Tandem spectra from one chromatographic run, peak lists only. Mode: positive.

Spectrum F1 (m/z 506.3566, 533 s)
m/e,rel_int (%)
104.105,25
124.999,22
126.021,5
135.002,8
166.064,5
168.982,4
184.072,32
240.096,13
312.698,6
335.313,8
365.303,31
367.277,7
382.247,4
482.087,4
488.306,7
489.317,5
503.365,8
506.362,100

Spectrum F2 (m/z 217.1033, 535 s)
m/e,rel_int (%)
88.076,13
131.950,7
133.933,9
134.886,19
134.932,10
153.935,4
165.990,9
174.955,15
195.132,18
199.124,13
210.987,10
215.134,10
217.101,100

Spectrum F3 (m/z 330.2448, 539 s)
m/e,rel_int (%)
83.088,8
124.068,7
136.926,9
165.876,9
171.115,7
192.957,8
199.159,10
201.035,7
210.071,9
219.037,7
226.256,10
240.270,13
288.126,7
308.942,8
316.951,9
328.248,10
328.317,10
330.245,100

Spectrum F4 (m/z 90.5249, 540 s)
m/e,rel_int (%)
77.997,35
78.996,14
80.992,9
82.999,13
83.996,9
87.003,100
88.002,27
88.021,17

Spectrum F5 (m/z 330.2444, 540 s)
m/e,rel_int (%)
95.087,7
101.039,15
109.099,8
112.123,7
117.958,7
132.086,7
136.067,7
145.103,7
226.251,38
240.265,7
273.003,7
284.240,13
292.096,8
296.674,8
317.133,8
328.222,7
328.258,11
330.244,100

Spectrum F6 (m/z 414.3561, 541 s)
m/e,rel_int (%)
85.026,13
116.058,3
143.085,4
144.095,4
168.044,2
184.071,6
191.105,2
198.970,3
217.057,3
355.274,5
362.255,7
371.256,8
371.767,8
373.745,3
380.259,4
394.714,4
411.765,3
414.357,100

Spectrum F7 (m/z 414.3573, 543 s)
m/e,rel_int (%)
85.027,14
114.079,2
136.004,2
180.958,2
184.069,7
258.004,2
280.948,3
320.208,2
369.191,4
371.147,2
371.267,17
371.767,11
372.257,6
375.266,2
380.259,4
381.270,3
412.087,4
414.355,100

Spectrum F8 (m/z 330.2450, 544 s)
m/e,rel_int (%)
81.069,4
83.087,5
90.038,2
115.058,3
125.000,7
140.109,2
184.072,4
189.004,2
197.001,2
226.255,15
240.099,20
275.090,2
284.235,5
286.925,2
291.167,6
313.220,6
328.664,2
330.246,100

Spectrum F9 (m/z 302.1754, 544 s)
m/e,rel_int (%)
86.093,20
95.082,12
112.988,11
118.919,13
131.007,18
136.931,28
154.940,22
162.947,18
166.061,14
180.959,18
184.071,81
240.098,100
255.033,13
260.174,12
261.892,10
282.164,50
291.168,58
299.672,28

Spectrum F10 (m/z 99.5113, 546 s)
m/e,rel_int (%)
82.995,16
87.003,100
88.000,49
89.001,42
90.008,18
92.997,10
97.008,50

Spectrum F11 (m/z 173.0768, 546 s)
m/e,rel_int (%)
130.932,15
131.935,8
132.954,6
149.942,7
150.988,10
156.978,9
158.936,14
163.972,35
173.077,100

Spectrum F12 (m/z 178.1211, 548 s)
m/e,rel_int (%)
119.050,24
135.928,6
136.931,6
137.922,5
154.939,10
159.944,6
178.120,100

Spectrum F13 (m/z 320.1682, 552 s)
m/e,rel_int (%)
95.084,40
99.116,40
135.923,37
148.184,39
156.019,51
159.049,33
166.061,37
174.028,39
184.072,100
197.062,33
240.098,66
272.026,44
272.881,60
273.149,45
291.174,72
292.162,34
309.163,60
314.027,83

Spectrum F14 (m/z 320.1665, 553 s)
m/e,rel_int (%)
104.105,40
118.920,31
130.024,24
158.039,36
184.071,99
199.935,25
210.968,39
240.099,25
244.008,25
254.971,28
282.163,42
289.899,33
291.170,100
294.132,24
296.057,44
300.173,45
307.158,38
310.165,24

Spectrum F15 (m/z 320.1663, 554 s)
m/e,rel_int (%)
104.104,66
135.922,50
138.988,33
149.020,33
154.940,44
162.944,43
184.070,67
198.970,50
240.028,43
240.102,32
256.907,34
282.255,34
291.125,32
291.170,100
299.678,73
309.166,58
309.674,43
314.029,33

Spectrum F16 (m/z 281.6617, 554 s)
m/e,rel_int (%)
81.057,30
85.102,24
88.037,34
104.105,98
112.990,83
135.112,24
136.928,32
154.944,34
162.942,46
167.140,26
184.071,94
192.957,75
198.964,38
210.967,47
224.102,24
240.098,100
254.993,27
258.038,45

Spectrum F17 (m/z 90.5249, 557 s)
m/e,rel_int (%)
77.998,48
78.995,13
79.020,12
87.004,100
88.004,46
88.022,36
89.000,11

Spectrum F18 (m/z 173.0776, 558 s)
m/e,rel_int (%)
101.006,6
114.086,6
117.066,6
118.906,6
125.967,9
131.930,16
132.045,6
132.891,5
137.963,5
143.970,6
145.955,4
149.007,3
151.940,3
173.077,100

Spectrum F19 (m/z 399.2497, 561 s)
m/e,rel_int (%)
85.027,13
123.046,6
172.080,5
184.073,26
228.037,5
239.093,6
264.270,7
303.035,5
333.270,5
339.230,5
349.114,6
362.192,5
370.250,16
371.262,5
388.260,5
396.744,5
397.241,10
399.249,100

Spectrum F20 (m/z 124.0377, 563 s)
m/e,rel_int (%)
78.031,2
80.051,2
83.058,2
113.959,2
115.962,6
124.038,100

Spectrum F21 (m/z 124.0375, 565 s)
m/e,rel_int (%)
80.049,3
81.053,3
106.028,1
115.964,2
116.972,2
124.038,100

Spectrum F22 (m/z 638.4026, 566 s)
m/e,rel_int (%)
88.036,2
106.110,2
124.998,5
173.019,2
184.017,3
184.071,100
192.958,3
258.034,2
290.945,2
318.898,2
324.050,3
421.009,3
456.791,3
459.209,2
477.148,2
496.276,2
636.415,9
638.399,35

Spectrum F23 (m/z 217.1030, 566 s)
m/e,rel_int (%)
91.047,7
133.928,21
137.965,6
149.011,4
158.002,7
175.980,8
176.949,5
177.008,13
181.934,6
191.991,6
194.940,6
194.957,7
194.986,8
196.112,28
203.968,5
209.093,7
210.089,6
217.103,100

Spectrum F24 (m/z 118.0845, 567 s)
m/e,rel_int (%)
76.933,6
118.085,100

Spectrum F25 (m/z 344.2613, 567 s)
m/e,rel_int (%)
106.966,7
123.115,14
136.074,8
149.129,8
163.017,7
163.076,7
204.868,8
240.233,14
240.266,24
241.272,13
278.933,13
298.256,12
299.263,11
301.114,7
311.189,10
327.229,11
342.264,10
344.263,100

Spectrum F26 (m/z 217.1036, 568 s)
m/e,rel_int (%)
100.990,4
133.921,4
135.924,6
149.001,4
151.938,3
173.988,7
174.971,6
177.829,6
192.911,4
217.105,100

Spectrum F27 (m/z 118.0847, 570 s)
m/e,rel_int (%)
95.014,10
98.973,6
118.085,100

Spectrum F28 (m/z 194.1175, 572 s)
m/e,rel_int (%)
87.045,18
134.883,20
135.043,100
137.051,33
146.998,23
148.888,20
149.047,18
149.163,11
151.938,27
153.072,29
153.979,21
177.111,13

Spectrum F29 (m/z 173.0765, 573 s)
m/e,rel_int (%)
84.959,9
131.925,13
137.964,13
149.960,5
150.964,9
154.968,7
155.976,8
159.955,11
173.078,100

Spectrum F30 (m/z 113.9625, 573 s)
m/e,rel_int (%)
79.016,57
111.014,57
113.962,100

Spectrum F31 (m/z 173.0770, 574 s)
m/e,rel_int (%)
92.904,7
111.981,11
131.950,8
132.958,16
133.928,9
140.033,12
149.953,11
150.966,5
155.977,12
160.881,6
173.076,100

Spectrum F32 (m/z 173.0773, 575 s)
m/e,rel_int (%)
128.985,5
130.059,5
131.929,9
132.955,5
154.120,6
154.967,8
155.976,13
173.077,100

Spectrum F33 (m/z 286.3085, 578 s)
m/e,rel_int (%)
85.101,8
121.009,8
123.114,10
186.108,10
202.904,20
205.020,8
223.106,9
238.875,8
240.082,8
255.036,9
255.136,10
258.287,9
261.892,20
261.977,9
263.861,14
269.004,14
284.331,32
286.307,100

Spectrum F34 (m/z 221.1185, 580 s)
m/e,rel_int (%)
104.998,12
118.991,12
123.117,10
130.998,59
137.925,9
146.070,15
149.013,23
159.007,11
161.043,10
175.065,11
175.092,9
186.100,9
187.163,13
190.175,12
193.111,10
196.962,13
212.112,16
221.116,100

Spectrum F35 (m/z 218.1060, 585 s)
m/e,rel_int (%)
81.071,30
91.051,30
93.073,20
113.960,15
117.066,17
131.000,88
135.038,27
149.011,24
151.012,15
153.982,19
155.107,23
157.023,21
164.981,25
166.986,15
167.007,16
197.118,100
205.026,19
206.131,24

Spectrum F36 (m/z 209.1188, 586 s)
m/e,rel_int (%)
79.050,12
89.056,8
91.053,8
95.081,15
100.989,9
119.049,9
131.000,40
137.051,9
149.005,16
150.064,25
153.992,13
163.091,9
164.079,8
172.105,8
176.035,9
181.110,9
194.948,9
209.119,100

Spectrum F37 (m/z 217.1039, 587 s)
m/e,rel_int (%)
83.083,6
91.052,7
97.099,12
98.974,7
125.959,10
128.987,6
147.116,10
149.977,6
155.032,7
162.984,7
163.057,6
164.987,12
171.118,6
176.970,7
191.067,7
191.165,7
208.093,13
217.106,100

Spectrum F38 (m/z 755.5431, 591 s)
m/e,rel_int (%)
184.071,10
209.118,4
343.190,2
377.267,25
378.270,6
386.257,9
386.757,7
398.260,6
398.759,3
401.265,100
402.269,25
403.275,2
575.400,4
575.899,3

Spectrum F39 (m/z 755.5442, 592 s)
m/e,rel_int (%)
184.072,22
377.265,23
378.268,9
386.257,3
386.758,2
398.257,2
399.261,2
401.266,100
402.269,24
403.271,2

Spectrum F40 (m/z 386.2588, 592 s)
m/e,rel_int (%)
81.069,22
95.084,14
144.988,12
153.002,10
209.116,28
213.036,10
218.148,15
245.218,14
254.139,15
263.209,11
263.240,35
264.248,11
299.084,10
313.719,10
319.191,12
337.205,38
343.190,13
386.258,100

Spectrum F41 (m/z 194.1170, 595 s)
m/e,rel_int (%)
97.095,32
117.035,36
135.044,100
135.077,22
136.921,31
151.936,18
152.936,24
159.098,35
169.987,12
170.954,22
171.982,28

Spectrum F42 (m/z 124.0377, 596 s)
m/e,rel_int (%)
80.047,3
82.025,2
83.017,1
108.956,2
113.965,4
115.960,6
124.038,100

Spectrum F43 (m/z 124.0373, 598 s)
m/e,rel_int (%)
78.024,1
109.033,1
113.964,1
115.936,1
124.038,100

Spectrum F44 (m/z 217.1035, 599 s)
m/e,rel_int (%)
92.903,7
133.934,5
134.075,5
136.087,7
143.950,7
151.931,4
169.952,7
174.954,13
176.951,5
180.973,6
189.133,7
192.967,7
193.968,11
217.105,100

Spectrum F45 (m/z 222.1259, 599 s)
m/e,rel_int (%)
81.064,5
117.066,9
119.088,12
131.000,42
147.115,7
149.013,20
167.021,15
172.125,5
173.125,5
179.955,5
182.170,5
184.091,7
196.093,8
198.006,7
205.200,7
212.123,6
213.116,11
222.126,100

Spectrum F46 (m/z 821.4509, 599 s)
m/e,rel_int (%)
184.072,100
297.124,54
311.770,16
507.202,35
508.204,20
522.220,15
536.238,18
580.229,36
581.241,28
582.242,27
589.271,20
785.370,18
785.429,97
786.436,39
803.442,80
804.437,70
818.545,17
818.758,14

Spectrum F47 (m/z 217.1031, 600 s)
m/e,rel_int (%)
115.960,8
128.983,17
133.930,21
133.969,8
148.002,9
153.940,6
156.973,6
175.960,16
205.121,10
217.103,100

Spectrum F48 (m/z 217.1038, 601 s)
m/e,rel_int (%)
135.928,15
145.077,6
151.940,11
151.980,5
153.936,5
158.070,5
158.957,5
192.955,5
195.981,5
212.057,8
217.105,100

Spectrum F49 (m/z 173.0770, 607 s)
m/e,rel_int (%)
104.990,5
115.957,10
131.049,7
131.947,14
133.929,7
149.958,7
150.965,9
154.084,4
167.978,5
173.076,100

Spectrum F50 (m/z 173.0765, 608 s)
m/e,rel_int (%)
83.087,6
125.961,4
130.957,4
131.934,4
132.926,6
133.929,12
140.959,8
141.961,6
154.098,5
154.967,5
167.962,6
169.954,6
173.076,100

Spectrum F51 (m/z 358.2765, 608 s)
m/e,rel_int (%)
87.029,11
98.108,12
116.998,9
166.138,19
223.949,9
254.274,14
273.864,20
276.839,9
299.043,10
310.244,12
312.272,25
338.369,13
339.314,9
340.185,9
341.241,14
342.249,11
352.994,13
358.272,100

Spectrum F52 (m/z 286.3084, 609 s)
m/e,rel_int (%)
103.045,13
115.962,7
124.084,11
137.080,6
165.116,9
168.982,10
173.078,7
204.914,6
210.877,7
217.904,8
218.917,10
221.858,9
226.004,8
266.261,11
267.192,9
269.300,7
279.170,9
286.310,100

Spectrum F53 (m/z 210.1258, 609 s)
m/e,rel_int (%)
81.068,8
86.975,9
109.095,7
112.993,11
131.001,25
135.115,8
144.019,9
149.009,40
150.064,10
164.152,5
166.098,5
167.022,15
168.080,6
169.052,7
174.101,7
175.051,6
183.060,7
210.128,100

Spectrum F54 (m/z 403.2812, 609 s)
m/e,rel_int (%)
131.001,7
135.117,3
184.071,11
206.166,4
210.839,4
231.868,4
295.236,6
299.260,4
312.889,4
371.234,4
371.750,4
381.251,6
389.261,10
400.773,21
401.220,5
401.279,14
401.343,9
403.280,100

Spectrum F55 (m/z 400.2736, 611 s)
m/e,rel_int (%)
162.946,31
173.142,29
175.021,30
184.071,100
193.042,32
216.118,33
289.252,54
298.260,33
337.209,38
345.176,30
345.209,62
356.833,29
362.265,35
365.220,42
381.312,53
389.253,34
389.755,45
390.256,39

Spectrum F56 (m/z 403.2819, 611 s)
m/e,rel_int (%)
121.958,5
171.137,6
184.072,9
185.076,9
193.880,6
215.013,5
298.256,7
371.249,12
371.743,18
380.251,16
389.255,6
390.245,9
390.762,5
400.768,9
401.211,5
401.277,17
401.337,9
403.280,100

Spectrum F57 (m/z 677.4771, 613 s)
m/e,rel_int (%)
87.046,3
124.993,4
184.072,32
185.075,4
220.053,3
327.097,3
349.203,3
364.246,3
406.812,3
408.159,3
504.743,2
506.356,4
527.174,2
670.890,3
674.537,4
675.282,2
675.430,3
677.481,100

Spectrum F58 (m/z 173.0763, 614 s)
m/e,rel_int (%)
82.029,12
100.038,6
113.092,9
125.960,9
130.061,18
131.935,9
132.886,8
132.958,10
133.928,7
135.930,9
173.076,100

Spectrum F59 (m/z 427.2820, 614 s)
m/e,rel_int (%)
85.029,62
151.148,44
153.017,33
166.163,35
167.108,33
173.133,37
186.942,95
202.013,34
260.164,34
298.912,52
348.126,34
363.315,33
367.186,100
368.204,42
373.313,48
385.780,59
425.292,61
425.351,63

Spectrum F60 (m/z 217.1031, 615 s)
m/e,rel_int (%)
116.106,9
134.881,4
137.959,6
177.031,7
193.938,10
197.966,7
200.099,8
217.105,100

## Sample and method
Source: Mus musculus
Acquired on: maXis
Study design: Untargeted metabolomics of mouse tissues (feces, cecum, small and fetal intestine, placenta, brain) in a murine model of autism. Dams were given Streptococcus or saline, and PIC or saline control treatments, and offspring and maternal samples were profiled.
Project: CalTech murine model autism study
Keywords: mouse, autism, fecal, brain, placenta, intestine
